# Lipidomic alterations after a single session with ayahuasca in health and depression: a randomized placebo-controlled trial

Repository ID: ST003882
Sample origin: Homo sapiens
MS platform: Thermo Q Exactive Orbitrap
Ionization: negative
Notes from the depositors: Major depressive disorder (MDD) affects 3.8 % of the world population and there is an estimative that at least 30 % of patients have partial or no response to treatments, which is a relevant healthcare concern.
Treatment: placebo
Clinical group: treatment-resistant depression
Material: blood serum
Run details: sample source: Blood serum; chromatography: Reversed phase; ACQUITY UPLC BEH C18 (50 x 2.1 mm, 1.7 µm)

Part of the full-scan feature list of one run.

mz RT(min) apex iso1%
292.946 1.68 4.5e5 -
209.969 1.68 4.1e5 -
220.119 1.68 1.2e5 -
136.936 1.68 1.0e5 -
287.911 1.69 2.0e5 -
435.861 1.69 1.2e5 -
125.900 1.70 9.2e4 -
436.858 1.70 8.0e4 -
365.889 1.70 7.1e4 -
330.956 1.71 1.4e5 -
114.936 1.71 1.1e5 -
130.992 1.71 8.4e4 -
156.951 1.71 8.1e4 -
753.188 1.71 7.6e4 -
434.861 1.73 3.8e5 -
392.906 1.73 3.5e5 -
371.868 1.73 1.5e5 -
144.027 1.73 1.5e5 -
236.992 1.73 7.7e4 -
346.879 1.74 2.4e5 27
512.838 1.74 1.2e5 42
315.927 1.75 3.1e5 -
366.886 1.75 1.7e5 -
817.201 1.75 9.6e4 -
293.891 1.76 2.9e5 -
311.902 1.78 3.1e5 -
188.035 1.78 1.1e5 -
372.866 1.78 8.9e4 -
442.867 1.78 8.3e4 -
564.281 1.79 1.1e5 -
654.808 1.79 9.8e4 -
165.019 1.79 8.1e4 -
364.889 1.80 3.5e5 -
375.894 1.80 1.7e5 -
295.920 1.80 1.3e5 -
433.235 1.80 1.3e5 -
537.262 1.80 1.1e5 -
190.895 1.80 9.3e4 -
312.899 1.81 2.2e5 -
294.888 1.81 1.8e5 -
334.897 1.81 1.4e5 -
373.897 1.81 1.4e5 -
546.259 1.81 1.3e5 -
442.265 1.81 8.5e4 -
352.929 1.81 8.4e4 -
336.894 1.81 8.3e4 -
364.928 1.81 7.8e4 -
467.313 1.83 1.3e5 -
508.813 1.83 8.8e4 -
293.946 1.83 8.1e4 -
121.944 1.84 3.6e5 -
230.028 1.85 9.2e4 -
578.893 1.86 1.5e5 -
256.958 1.87 1.9e5 -
419.913 1.87 1.5e5 -
181.009 1.89 3.8e5 -
582.919 1.89 3.6e5 -
560.937 1.89 1.5e5 -
333.155 1.89 1.3e5 -
113.061 1.89 1.1e5 -
225.113 1.89 1.1e5 -
240.945 1.89 1.1e5 -
440.998 1.90 4.7e5 -
127.996 1.90 4.6e5 -
686.958 1.90 4.6e5 -
472.004 1.90 4.3e5 -
649.009 1.90 3.8e5 -
307.997 1.90 3.8e5 -
276.992 1.90 3.8e5 -
656.996 1.90 3.5e5 -
739.000 1.90 3.4e5 -
364.978 1.90 3.3e5 -
608.991 1.90 3.3e5 -
591.024 1.90 2.9e5 -
225.994 1.90 2.8e5 -
627.018 1.90 2.8e5 -
446.982 1.90 2.6e5 -
446.955 1.90 2.6e5 -
194.989 1.90 2.4e5 -
537.347 1.90 2.2e5 -
417.213 1.90 1.9e5 -
198.975 1.90 1.9e5 -
243.124 1.90 1.8e5 -
155.032 1.90 1.6e5 -
467.287 1.90 1.4e5 -
343.176 1.90 1.3e5 -
227.053 1.90 1.2e5 -
660.897 1.90 1.2e5 -
171.027 1.90 1.1e5 -
246.994 1.90 9.7e4 -
357.192 1.90 9.6e4 -
461.239 1.90 9.3e4 -
375.166 1.90 8.8e4 -
492.991 1.91 4.5e5 -
118.970 1.91 4.4e5 -
582.973 1.91 4.0e5 -
545.015 1.91 3.6e5 -
410.987 1.91 3.5e5 -
690.994 1.91 3.0e5 -
255.960 1.91 2.9e5 -
664.921 1.91 2.9e5 39
451.292 1.91 2.8e5 -
364.951 1.91 2.8e5 -
194.940 1.91 2.4e5 -
768.960 1.91 2.4e5 -
731.012 1.91 2.2e5 -
331.000 1.91 2.1e5 -
390.312 1.91 2.1e5 -
405.286 1.91 2.1e5 -
664.976 1.91 2.1e5 -
282.975 1.91 2.0e5 -
821.002 1.91 2.0e5 -
331.140 1.91 2.0e5 -
317.160 1.91 1.9e5 -
329.160 1.91 1.9e5 -
297.008 1.91 1.8e5 -
401.218 1.91 1.7e5 -
415.233 1.91 1.6e5 -
508.936 1.91 1.5e5 -
389.076 1.91 1.5e5 -
314.982 1.91 1.5e5 -
399.040 1.91 1.4e5 -
746.924 1.91 1.4e5 -
660.842 1.91 1.4e5 -
590.939 1.91 1.3e5 -
303.145 1.91 1.2e5 -
709.021 1.91 1.0e5 -
388.985 1.91 9.9e4 -
289.129 1.91 9.0e4 -
305.059 1.93 4.1e5 -
282.948 1.93 4.0e5 -
141.008 1.93 3.4e5 -
129.976 1.93 2.6e5 -
271.119 1.93 1.6e5 -
359.171 1.93 1.6e5 -
389.181 1.93 1.4e5 -
600.874 1.93 1.4e5 -
398.927 1.93 1.3e5 -
431.229 1.93 1.3e5 -
327.000 1.93 1.3e5 -
404.951 1.93 1.2e5 -
371.170 1.93 1.2e5 -
299.150 1.93 1.1e5 -
426.933 1.93 1.0e5 -
313.165 1.93 1.0e5 -
277.943 1.93 8.8e4 -
197.079 1.93 8.5e4 -
245.103 1.93 7.2e4 -
478.934 1.94 4.8e5 24
336.910 1.94 4.6e5 -
238.994 1.94 1.8e5 -
440.895 1.94 1.8e5 -
522.897 1.94 1.7e5 -
501.916 1.94 1.3e5 -
434.941 1.94 9.5e4 -
496.890 1.96 2.8e5 -
283.029 1.96 1.3e5 -
474.908 1.96 1.1e5 -
415.887 1.96 1.0e5 -
556.857 1.97 1.7e5 -
231.175 1.97 1.1e5 -
125.043 1.97 9.2e4 -
378.058 1.97 7.3e4 -
144.028 1.99 2.2e5 -
140.913 1.99 1.2e5 -
121.944 2.00 4.1e5 -
414.887 2.00 3.8e5 -
234.158 2.00 2.4e5 -
396.876 2.00 1.2e5 -
376.891 2.00 1.1e5 -
125.900 2.00 8.9e4 -
197.963 2.01 2.5e5 -
230.028 2.01 1.6e5 -
141.092 2.01 9.7e4 -
352.929 2.01 8.8e4 -
247.170 2.04 1.5e5 -
332.884 2.04 1.2e5 -
274.972 2.05 3.3e5 -
474.854 2.05 1.9e5 -
146.971 2.05 1.3e5 -
156.951 2.07 8.2e4 -
334.993 2.07 7.6e4 -
117.019 2.07 7.3e4 -
254.907 2.09 8.5e4 -
131.061 2.09 7.7e4 -
359.220 2.11 1.1e5 -
175.954 2.11 7.1e4 -
603.318 2.12 9.1e4 -
125.900 2.15 8.1e4 -
314.873 2.16 8.2e4 -
340.203 2.17 9.5e4 -
436.858 2.18 1.1e5 -
375.894 2.20 1.8e5 -
225.113 2.20 7.3e4 -
141.062 2.21 1.4e5 -
323.189 2.21 1.2e5 -
309.205 2.23 2.0e5 -
409.236 2.23 1.4e5 -
144.028 2.25 1.2e5 -
114.936 2.25 9.4e4 -
452.872 2.25 7.7e4 -
430.861 2.26 1.2e5 -
330.902 2.27 2.0e5 -
146.972 2.27 1.2e5 -
408.879 2.27 1.2e5 -
175.097 2.27 9.1e4 -
320.997 2.28 2.5e5 -
412.905 2.28 2.2e5 -
270.935 2.28 2.0e5 -
162.940 2.28 1.5e5 -
271.228 2.28 9.6e4 -
165.019 2.28 7.3e4 -
434.886 2.28 7.3e4 -
238.994 2.30 1.9e5 -
352.938 2.30 1.2e5 -
494.908 2.30 8.6e4 -
142.975 2.31 1.8e5 -
589.338 2.31 1.3e5 32
330.956 2.31 1.3e5 -
140.973 2.32 1.5e5 -
125.900 2.33 9.7e4 -
165.041 2.37 8.0e4 -
186.114 2.38 8.9e4 -
307.122 2.40 1.3e5 -
146.960 2.42 1.2e5 -
171.066 2.43 7.7e4 -
146.961 2.47 1.2e5 -
335.220 2.49 2.9e5 -
349.205 2.49 2.9e5 17
543.284 2.53 8.5e4 -
155.108 2.56 8.2e4 -
235.921 2.56 7.6e4 -
434.861 2.58 4.2e5 -
140.986 2.58 9.9e4 -
172.965 2.58 8.1e4 -
310.956 2.58 7.1e4 -
233.978 2.61 1.3e5 -
294.943 2.61 7.3e4 -
140.972 2.62 1.5e5 -
131.035 2.62 8.8e4 -
374.949 2.62 7.4e4 -
172.950 2.62 7.3e4 -
141.012 2.63 2.8e5 -
352.949 2.64 1.1e5 -
225.113 2.64 7.2e4 -
494.828 2.65 1.1e5 -
534.820 2.65 9.6e4 -
448.846 2.65 9.6e4 -
300.912 2.67 7.8e4 -
125.900 2.68 9.6e4 -
146.961 2.69 1.1e5 -
385.236 2.70 1.0e5 -
654.808 2.72 1.0e5 -
356.977 2.73 9.0e4 -
430.835 2.75 1.7e5 -
435.861 2.75 1.3e5 -
146.972 2.75 1.2e5 -
306.026 2.78 7.3e4 -
141.011 2.79 2.5e5 -
372.865 2.80 1.5e5 -
129.019 2.80 9.4e4 -
508.813 2.82 1.2e5 -
136.936 2.85 7.3e4 -
197.118 2.85 7.2e4 -
572.805 2.86 1.6e5 37
274.879 2.86 1.0e5 -
125.900 2.88 1.0e5 -
293.945 2.89 8.7e4 -
141.012 2.90 2.5e5 -
234.976 2.90 1.0e5 -
371.868 2.91 2.1e5 -
217.108 2.91 7.8e4 -
311.902 2.93 3.9e5 -
279.918 2.93 1.2e5 -
312.899 2.94 2.7e5 18
512.838 2.94 1.5e5 38
173.045 2.96 7.4e4 -
242.221 2.98 2.0e5 -
393.904 2.98 1.8e5 -
141.062 2.98 1.2e5 -
453.199 2.99 1.3e5 -
392.906 3.00 3.6e5 -
294.888 3.00 2.6e5 -
437.222 3.00 1.3e5 -
443.240 3.00 1.2e5 -
447.260 3.00 8.0e4 -
265.148 3.00 7.7e4 -
350.850 3.00 7.3e4 -
140.972 3.01 1.3e5 -
293.891 3.03 3.7e5 -
524.278 3.03 1.2e5 -
355.978 3.06 4.4e5 -
168.030 3.06 8.2e4 -
470.828 3.06 8.2e4 -
315.927 3.08 4.0e5 -
136.936 3.08 7.6e4 -
216.988 3.08 7.1e4 -
278.001 3.09 2.9e5 -
452.873 3.09 8.2e4 -
216.918 3.11 1.1e5 -
125.900 3.11 1.0e5 -
257.103 3.11 8.3e4 -
418.326 3.11 7.8e4 -
348.275 3.12 9.3e4 -
141.012 3.14 2.7e5 -
347.172 3.14 2.7e5 24
339.140 3.14 1.3e5 -
146.960 3.14 1.2e5 -
337.143 3.15 3.0e5 -
146.972 3.16 1.1e5 -
329.249 3.17 2.4e5 35
216.920 3.17 1.3e5 -
201.077 3.17 7.9e4 -
248.080 3.19 8.7e4 -
197.118 3.19 8.0e4 -
442.867 3.20 1.5e5 -
500.278 3.22 1.5e5 -
125.900 3.22 1.0e5 -
140.974 3.22 7.5e4 -
330.947 3.24 1.7e5 -
146.961 3.24 1.1e5 -
279.918 3.24 9.4e4 -
203.991 3.25 2.0e5 -
357.192 3.25 8.0e4 -
271.926 3.26 7.6e4 -
302.999 3.27 1.3e5 -
169.017 3.27 7.5e4 -
348.875 3.28 2.1e5 -
188.972 3.28 7.8e4 -
216.993 3.30 4.0e5 -
390.914 3.30 2.2e5 -
408.870 3.30 1.7e5 -
131.061 3.30 9.6e4 -
375.996 3.31 3.5e5 -
330.893 3.31 2.7e5 -
412.874 3.31 1.5e5 -
256.919 3.31 1.5e5 -
201.015 3.31 1.4e5 -
206.980 3.31 1.0e5 -
255.124 3.31 7.7e4 -
538.998 3.32 2.4e5 -
217.017 3.32 1.8e5 -
450.881 3.32 8.0e4 -
493.339 3.32 7.2e4 -
378.985 3.33 1.3e5 -
490.873 3.33 1.1e5 -
271.228 3.33 7.8e4 -
268.901 3.35 2.9e5 -
217.087 3.35 2.0e5 -
428.915 3.35 1.4e5 -
568.948 3.35 1.4e5 -
392.892 3.35 1.3e5 -
255.949 3.36 4.1e5 -
379.004 3.36 3.2e5 38
365.031 3.36 2.4e5 -
141.012 3.36 2.2e5 -
532.981 3.36 2.0e5 -
336.952 3.36 1.9e5 -
157.036 3.36 1.2e5 -
276.931 3.36 1.1e5 -
412.937 3.36 1.0e5 -
406.936 3.36 9.6e4 -
444.864 3.36 8.8e4 -
256.946 3.37 4.4e5 -
394.981 3.37 4.2e5 21
314.916 3.37 3.3e5 31
318.995 3.37 3.2e5 26
476.984 3.37 2.8e5 -
344.999 3.37 2.4e5 -
194.956 3.37 2.3e5 -
614.984 3.37 1.9e5 -
203.983 3.37 1.6e5 -
382.013 3.37 1.6e5 -
344.038 3.37 1.3e5 -
222.976 3.37 1.3e5 -
194.982 3.37 1.2e5 -
424.856 3.37 1.2e5 -
345.034 3.37 1.1e5 -
113.024 3.37 1.1e5 -
523.021 3.37 9.7e4 -
211.931 3.37 9.7e4 -
441.018 3.38 3.8e5 25
360.977 3.38 3.0e5 -
176.981 3.38 2.1e5 -
219.999 3.38 1.2e5 -
599.006 3.38 1.1e5 -
442.980 3.38 1.1e5 -
290.906 3.38 1.1e5 -
217.020 3.38 1.0e5 -
518.006 3.38 7.2e4 -
375.202 3.38 7.1e4 -
217.014 3.39 4.8e5 -
217.012 3.39 3.6e5 -
174.992 3.39 2.9e5 -
279.918 3.39 1.7e5 -
178.978 3.39 1.3e5 -
433.955 3.39 1.2e5 -
159.015 3.39 1.1e5 -
501.026 3.39 1.1e5 -
550.840 3.39 9.2e4 -
